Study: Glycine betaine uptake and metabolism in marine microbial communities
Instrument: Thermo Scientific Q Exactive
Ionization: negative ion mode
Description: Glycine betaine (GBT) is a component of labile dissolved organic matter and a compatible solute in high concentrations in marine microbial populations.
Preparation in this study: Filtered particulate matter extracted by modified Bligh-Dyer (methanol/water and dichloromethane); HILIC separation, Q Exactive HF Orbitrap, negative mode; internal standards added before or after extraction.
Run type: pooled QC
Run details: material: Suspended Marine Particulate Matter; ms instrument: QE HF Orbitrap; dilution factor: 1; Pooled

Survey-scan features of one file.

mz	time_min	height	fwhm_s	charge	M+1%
125.9454	9.67	4.6e4	15	-	-
165.0776	9.67	4.4e4	12	-	-
195.0438	9.67	4.2e4	12	-	-
96.9210	9.71	5.3e5	13	-	-
136.8622	9.71	4.2e5	64	-	-
180.8590	9.71	2.1e5	4	-	-
178.8583	9.71	1.9e5	4	-	-
140.9749	9.71	1.8e5	19	-	-
177.8593	9.71	1.6e5	5	-	-
174.8603	9.71	1.6e5	6	-	-
152.8832	9.71	1.2e5	5	-	-
96.9603	9.71	1.1e5	6	-	-
152.8712	9.71	1.0e5	10	-	-
154.8684	9.71	6.6e4	14	-	-
99.9247	9.71	4.5e4	10	-	-
144.9909	9.71	4.2e4	11	-	-
108.9188	9.71	3.0e4	6	-	-
74.9390	9.74	2.1e5	20	-	-
208.9024	9.74	2.0e5	46	-	-
226.8687	9.74	1.6e5	23	-	-
228.8657	9.74	1.5e5	23	-	-
87.9715	9.75	1.6e5	19	-	-
130.9243	9.75	1.5e5	48	-	-
148.8906	9.75	1.2e5	41	-	-
197.9729	9.75	8.5e4	13	-	-
144.9691	9.75	7.4e4	7	-	-
184.0623	9.75	6.5e4	5	-	-
89.0134	9.75	5.5e4	14	-	-
119.0241	9.75	5.2e4	10	-	-
146.0351	9.75	5.2e4	6	-	-
123.9483	9.75	4.7e4	6	-	-
203.0931	9.75	2.7e4	5	-	-
61.0169	9.77	2.7e5	9	-	-
65.0134	9.77	2.2e5	6	-	-
142.9721	9.77	2.0e5	22	-	-
193.9787	9.77	1.4e5	19	-	-
195.9758	9.77	1.4e5	19	-	-
248.0535	9.77	1.3e5	45	-	-
89.9685	9.77	1.3e5	24	-	-
84.0192	9.77	6.1e4	6	-	-
100.0030	9.77	4.6e4	10	-	-
194.8034	9.77	3.8e4	8	-	-
150.0302	9.77	3.1e4	6	-	-
112.9982	9.78	2.7e5	60	-	-
210.8993	9.78	1.6e5	46	-	-
132.9214	9.78	8.1e4	41	-	-
138.8592	9.78	7.4e4	33	-	-
217.0298	9.78	4.1e4	8	-	-
92.0243	9.80	3.9e5	6	-	-
126.9026	9.80	2.6e5	44	-	-
65.9973	9.80	1.8e5	13	-	-
108.0193	9.80	1.1e5	6	-	-
172.0277	9.80	8.9e4	12	-	-
72.9919	9.80	7.2e4	26	-	-
104.0244	9.80	6.3e4	6	-	-
187.0971	9.81	3.8e5	14	-	-
112.9846	9.81	2.9e5	51	-	-
150.8596	9.83	4.8e4	7	-	-
98.9729	9.84	1.1e5	48	-	-
206.8222	9.84	9.4e4	7	-	-
137.8909	9.84	5.2e4	7	-	-
148.8630	9.86	5.4e5	7	-	-
60.8696	9.86	3.8e5	9	-	-
262.7845	9.86	2.2e5	6	-	-
184.0069	9.86	2.0e5	60	-	-
204.8251	9.86	1.9e5	6	-	-
264.7814	9.86	1.8e5	4	-	-
202.8281	9.86	1.3e5	5	-	-
270.7984	9.86	1.3e5	5	-	-
346.8917	9.86	1.1e5	7	-	-
137.9398	9.86	8.5e4	5	-	-
166.0364	9.86	7.3e4	7	-	-
179.0561	9.86	4.2e4	12	-	-
134.8827	9.88	6.3e5	8	-	-
148.0508	9.88	4.4e5	23	-	-
110.9250	9.88	3.9e5	21	-	-
112.9221	9.88	3.1e5	21	-	-
260.7875	9.88	2.1e5	4	-	-
150.8858	9.88	1.8e5	5	-	-
268.8014	9.88	1.8e5	5	-	-
152.8829	9.88	1.7e5	7	-	-
108.9364	9.88	1.5e5	38	-	-
215.0326	9.88	1.3e5	13	-	-
132.8992	9.88	1.0e5	9	-	-
266.8043	9.88	9.0e4	4	-	-
74.0236	9.88	8.8e4	7	-	-
171.0669	9.89	5.5e5	5	-	-
130.0401	9.89	5.2e5	5	-	-
118.0400	9.89	4.6e5	4	-	-
121.0510	9.89	4.3e5	4	-	-
133.0511	9.89	4.1e5	6	-	-
159.0668	9.89	3.6e5	4	-	-
147.0669	9.89	2.5e5	8	-	-
88.0029	9.89	2.3e5	26	-	-
159.9047	9.89	1.8e5	6	-	-
122.0349	9.89	1.8e5	9	-	-
187.0620	9.89	1.7e5	7	-	-
93.0083	9.89	1.5e5	12	-	-
107.0240	9.89	1.4e5	7	-	-
162.8418	9.89	1.3e5	8	-	-
149.0460	9.89	1.3e5	7	-	-
177.0776	9.89	1.3e5	12	-	-
61.0099	9.89	1.2e5	8	-	-
96.0081	9.89	9.7e4	15	-	-
210.8421	9.89	7.1e4	4	-	-
168.8356	9.91	2.4e5	7	-	-
257.9394	9.91	1.5e5	5	-	-
74.9607	9.91	1.5e5	6	-	-
92.9588	9.91	1.5e5	14	-	-
99.0077	9.91	7.1e4	9	-	-
208.0616	9.91	6.5e4	9	-	-
171.8308	9.92	4.3e5	6	-	-
170.8327	9.92	4.3e5	7	-	-
117.0183	9.92	2.0e5	35	-	-
172.8299	9.92	2.0e5	6	-	-
160.0508	9.92	7.7e4	9	-	-
116.9335	9.94	1.3e5	9	-	-
89.0233	9.94	1.2e5	15	-	-
346.8728	9.96	2.4e5	11	-	-
152.0015	9.96	1.2e5	15	-	-
146.0239	9.97	9.3e4	15	-	-
60.9736	9.99	2.0e5	11	-	-
228.0243	9.99	1.9e5	12	-	-
284.2682	9.99	1.4e5	26	-	-
199.1700	9.99	1.2e5	14	-	-
68.0131	10.00	1.5e5	11	-	-
116.9275	10.02	5.3e5	16	-	-
60.9670	10.02	3.1e5	23	-	-
115.0754	10.02	2.9e5	44	-	-
129.0912	10.02	1.6e5	25	-	-
129.0548	10.02	1.1e5	24	-	-
328.8798	10.02	8.8e4	15	-	-
60.9565	10.04	2.9e5	31	-	-
60.9788	10.04	2.0e5	10	-	-
137.0348	10.04	8.6e4	19	-	-
114.9007	10.05	1.4e5	15	-	-
138.0189	10.05	1.2e5	13	-	-
293.1765	10.05	1.1e5	11	-	-
117.9277	10.05	1.0e5	8	-	-
283.2646	10.07	5.0e5	132	-	-
118.0401	10.07	4.5e5	10	-	-
121.0510	10.07	3.9e5	16	-	-
131.0354	10.07	3.8e5	12	-	-
105.0447	10.07	3.6e5	14	-	-
61.0270	10.07	3.1e5	23	-	-
214.0806	10.07	2.1e5	16	-	-
173.0823	10.07	1.3e5	15	-	-
87.0076	10.08	2.0e5	54	-	-
72.9920	10.08	1.5e5	17	-	-
238.9487	10.08	1.4e5	16	-	-
129.0184	10.10	6.1e5	12	-	-
256.8908	10.13	1.2e5	28	-	-
85.0284	10.15	2.2e5	23	-	-
188.9947	10.15	1.1e5	6	-	-
61.0041	10.16	2.4e5	22	-	-
228.0259	10.16	1.8e5	12	-	-
182.0314	10.16	1.7e5	12	-	-
187.0615	10.16	1.4e5	12	-	-
227.9159	10.18	1.2e5	6	-	-
114.0186	10.18	1.1e5	13	-	-
65.0134	10.19	5.7e5	5	-	-
136.0507	10.19	4.9e5	5	-	-
163.0618	10.19	4.1e5	11	-	-
186.0781	10.19	3.8e5	11	-	-
150.0665	10.19	3.5e5	5	-	-
159.0669	10.19	3.3e5	4	-	-
134.0351	10.19	3.2e5	23	-	-
124.0507	10.19	3.1e5	5	-	-
111.0553	10.19	3.0e5	4	-	-
95.0240	10.19	2.5e5	4	-	-
189.0776	10.19	2.5e5	4	-	-
108.0193	10.19	2.4e5	8	-	-
138.0664	10.19	2.3e5	10	-	-
162.0666	10.19	2.0e5	23	-	-
110.0349	10.19	1.8e5	13	-	-
136.0323	10.19	1.1e5	10	-	-
89.0233	10.19	1.0e5	6	-	-
125.8990	10.21	1.8e5	56	-	-
166.0537	10.22	4.6e5	65	-	-
102.0550	10.22	1.3e5	9	-	-
228.0219	10.25	1.9e5	30	-	-
256.9114	10.28	1.6e5	32	-	-
244.9038	10.28	1.3e5	18	-	-
75.9935	10.28	1.1e5	6	-	-
127.8963	10.33	1.2e5	7	-	-
61.0271	10.34	2.9e5	5	-	-
116.9334	10.34	1.6e5	77	-	-
146.0239	10.34	1.2e5	13	-	-
348.8700	10.36	1.9e5	36	-	-
203.0924	10.36	1.6e5	17	-	-
199.1701	10.36	1.3e5	5	-	-
60.9672	10.37	3.6e5	10	-	-
74.0236	10.37	1.7e5	7	-	-
132.8668	10.39	3.4e5	7	-	-
80.0106	10.39	2.4e5	45	-	-
121.0510	10.40	3.8e5	6	-	-
148.0507	10.40	3.7e5	5	-	-
120.0557	10.40	3.3e5	8	-	-
92.0495	10.40	1.1e5	18	-	-
92.0243	10.42	5.1e5	7	-	-
136.0507	10.42	4.7e5	5	-	-
131.0354	10.42	4.6e5	8	-	-
163.0618	10.42	3.8e5	7	-	-
159.0668	10.42	2.5e5	11	-	-
149.0455	10.42	1.8e5	8	-	-
60.9736	10.42	1.7e5	25	-	-
124.0506	10.42	1.5e5	11	-	-
129.0548	10.42	1.1e5	5	-	-
138.0188	10.42	1.0e5	5	-	-
87.0189	10.42	9.1e4	7	-	-
61.9983	10.44	1.8e5	25	-	-
213.0738	10.44	1.4e5	9	-	-
141.0005	10.45	8.7e4	5	-	-
158.0075	10.47	3.0e5	40	-	-
217.0483	10.47	1.3e5	15	-	-
181.0713	10.51	6.5e5	13	-	-
60.9569	10.51	3.6e5	35	-	-
188.9539	10.51	1.8e5	45	-	-
96.0080	10.51	9.8e4	4	-	-
275.0755	10.53	1.9e5	12	-	-
312.9022	10.53	1.1e5	9	-	-
249.9704	10.54	1.4e5	65	-	-
228.0248	10.56	1.8e5	14	-	-
102.0549	10.56	1.7e5	29	-	-
94.9920	10.56	1.2e5	48	-	-
141.0005	10.56	9.9e4	5	-	-
61.0170	10.59	5.4e5	9	-	-
76.9902	10.59	1.7e5	24	-	-
72.9920	10.59	9.6e4	9	-	-
60.9672	10.60	4.4e5	7	-	-
228.9319	10.60	2.0e5	35	-	-
267.0256	10.60	1.3e5	7	-	-
75.9935	10.60	1.2e5	12	-	-
146.0238	10.60	1.1e5	18	-	-
173.0815	10.62	3.4e5	12	-	-
60.9666	10.62	2.7e5	22	-	-
244.9038	10.62	1.4e5	15	-	-
76.9688	10.63	6.6e5	5	-	-
65.0134	10.63	6.2e5	5	-	-
122.0350	10.63	3.0e5	15	-	-
289.0700	10.63	1.1e5	15	-	-
134.0715	10.63	1.0e5	16	-	-
256.8908	10.65	1.5e5	24	-	-
199.1700	10.65	9.5e4	5	-	-
100.0393	10.65	8.6e4	8	-	-
164.0347	10.68	1.6e5	18	-	-
293.1764	10.68	1.2e5	8	-	-
61.0048	10.69	2.2e5	13	-	-
105.9349	10.69	9.7e4	13	-	-
194.9055	10.71	4.6e5	17	-	-
208.9345	10.71	3.5e5	13	-	-
134.9597	10.71	2.3e5	18	-	-
150.9373	10.71	1.6e5	16	-	-
161.0452	10.71	1.2e5	28	-	-
117.9277	10.71	1.1e5	12	-	-
95.9791	10.72	6.4e5	17	-	-
131.0354	10.72	5.6e5	7	-	-
148.0508	10.72	4.3e5	7	-	-
96.9764	10.72	3.8e5	15	-	-
175.0616	10.72	2.9e5	6	-	-
174.9540	10.72	2.4e5	7	-	-
155.9462	10.72	1.5e5	15	-	-
71.0127	10.72	1.4e5	10	-	-
235.9535	10.72	8.6e4	6	-	-
173.9569	10.74	3.7e5	12	-	-
159.0668	10.74	2.8e5	14	-	-
232.9247	10.74	2.6e5	12	-	-
111.0553	10.74	2.0e5	5	-	-
210.9315	10.74	1.9e5	12	-	-
96.9838	10.74	1.3e5	8	-	-
228.0220	10.75	1.9e5	21	-	-
215.0325	10.75	1.3e5	11	-	-
82.0287	10.77	4.8e5	5	-	-
120.0557	10.77	4.8e5	14	-	-
157.0512	10.77	4.5e5	6	-	-
171.0668	10.77	4.4e5	13	-	-
105.0447	10.77	4.4e5	15	-	-
118.0400	10.77	4.3e5	6	-	-
123.0554	10.77	4.1e5	9	-	-
130.0401	10.77	4.1e5	7	-	-
134.0351	10.77	3.9e5	6	-	-
147.0667	10.77	3.2e5	13	-	-
189.0774	10.77	2.8e5	11	-	-
198.0781	10.77	2.2e5	12	-	-
144.0559	10.77	2.1e5	21	-	-
149.0460	10.77	2.0e5	7	-	-
177.0776	10.77	1.7e5	27	-	-
114.0186	10.77	1.7e5	15	-	-
137.0348	10.77	1.5e5	16	-	-
60.8697	10.78	6.5e5	16	-	-
61.0057	10.78	2.7e5	8	-	-
194.9395	10.78	1.7e5	11	-	-
129.0548	10.80	1.1e5	50	-	-
101.0233	10.81	2.2e5	20	-	-
78.9177	10.81	1.8e5	44	-	-
237.1245	10.81	1.7e5	26	-	-
92.0495	10.83	1.1e5	12	-	-
129.0911	10.83	1.0e5	11	-	-
244.9037	10.83	9.6e4	11	-	-
162.0666	10.85	2.1e5	22	-	-
172.9762	10.85	1.6e5	63	-	-
89.0233	10.85	1.6e5	32	-	-
140.9647	10.86	3.3e5	65	-	-
60.9734	10.86	1.8e5	20	-	-
96.0080	10.86	1.2e5	13	-	-
195.0507	10.86	1.1e5	10	-	-
166.0221	10.86	8.3e4	6	-	-
86.0236	10.88	3.1e5	15	-	-
186.0781	10.88	3.0e5	13	-	-
107.0240	10.88	2.9e5	10	-	-
124.0507	10.88	2.1e5	9	-	-
95.0240	10.88	2.1e5	16	-	-
110.0349	10.88	1.9e5	26	-	-
262.9078	10.88	1.8e5	63	-	-
238.9488	10.88	1.8e5	15	-	-
60.9753	10.88	1.5e5	9	-	-
214.9336	10.89	1.9e5	21	-	-
188.9390	10.89	1.7e5	62	-	-
94.9920	10.89	1.0e5	7	-	-
75.9935	10.91	1.2e5	7	-	-
293.1759	10.92	9.2e4	8	-	-
206.9522	10.92	8.6e4	6	-	-
148.9611	10.94	3.2e5	39	-	-
74.0235	10.95	1.1e5	12	-	-
174.0767	10.99	1.9e5	12	-	-
79.9562	11.00	1.9e5	14	-	-
146.0239	11.00	1.3e5	13	-	-
163.9993	11.00	1.2e5	10	-	-
123.9011	11.02	5.3e5	29	-	-
105.9348	11.02	5.3e5	7	-	-
100.9845	11.02	4.7e5	4	-	-
346.8720	11.03	4.9e5	4	-	-
117.9277	11.05	9.5e4	6	-	-
61.0052	11.08	2.2e5	13	-	-
85.0284	11.08	1.3e5	21	-	-
60.9670	11.10	3.0e5	6	-	-
210.0593	11.10	1.8e5	24	-	-
74.0235	11.10	1.7e5	14	-	-
256.2367	11.10	1.1e5	5	-	-
345.1310	11.12	1.5e5	9	-	-
61.0020	11.13	6.0e5	12	-	-
61.0099	11.15	1.9e5	26	-	-
105.9348	11.16	1.3e5	19	-	-
136.0507	11.18	4.9e5	12	-	-
61.0275	11.18	2.4e5	21	-	-
99.0189	11.18	2.1e5	15	-	-
328.8795	11.18	8.4e4	11	-	-
131.0355	11.21	5.1e5	8	-	-
171.0670	11.21	3.8e5	10	-	-
134.0351	11.21	3.4e5	11	-	-
157.0512	11.21	3.2e5	10	-	-
198.0783	11.21	1.9e5	5	-	-
187.0615	11.21	1.6e5	21	-	-
129.0912	11.21	1.2e5	65	-	-
118.0401	11.23	4.0e5	14	-	-
121.0510	11.23	3.5e5	8	-	-
60.9567	11.23	3.2e5	49	-	-
78.9177	11.23	1.2e5	10	-	-
92.0243	11.24	6.0e5	8	-	-
120.0557	11.24	4.2e5	10	-	-
123.0554	11.24	4.0e5	4	-	-
133.0510	11.24	4.0e5	9	-	-
130.0402	11.24	3.9e5	7	-	-
122.0350	11.24	3.5e5	7	-	-
111.0554	11.24	2.7e5	10	-	-
147.0668	11.24	2.7e5	10	-	-
110.0349	11.24	2.6e5	10	-	-
95.0240	11.24	2.6e5	16	-	-
124.0507	11.24	2.4e5	15	-	-
125.0345	11.24	2.2e5	8	-	-
161.0454	11.24	2.0e5	19	-	-
114.0186	11.24	1.5e5	8	-	-
121.0397	11.24	1.4e5	13	-	-
61.0270	11.26	3.5e5	60	-	-
95.9790	11.26	1.4e5	9	-	-
125.8990	11.27	1.4e5	30	-	-
80.9156	11.27	1.1e5	11	-	-
91.0581	11.29	4.3e5	13	-	-
60.9669	11.29	3.1e5	9	-	-
162.9594	11.29	2.8e5	18	-	-
404.5595	11.29	2.0e5	23	-	-
312.1307	11.29	1.9e5	13	-	-
72.9920	11.29	1.3e5	7	-	-
146.0715	11.29	1.3e5	10	-	-
148.0508	11.31	4.5e5	12	-	-
186.0781	11.31	2.8e5	14	-	-
88.0392	11.32	1.7e5	18	-	-
115.0390	11.35	2.2e5	8	-	-
61.9991	11.35	1.6e5	5	-	-
60.9743	11.37	1.2e5	5	-	-
154.0615	11.37	9.7e4	5	-	-
262.9078	11.38	1.9e5	47	-	-
328.8796	11.38	9.7e4	13	-	-
243.0990	11.40	1.7e5	18	-	-
88.0028	11.40	1.5e5	18	-	-
256.2365	11.40	1.3e5	29	-	-
206.9521	11.40	1.2e5	12	-	-
61.0169	11.41	4.8e5	9	-	-
114.9352	11.41	2.5e5	66	-	-
346.8721	11.41	1.1e5	6	-	-
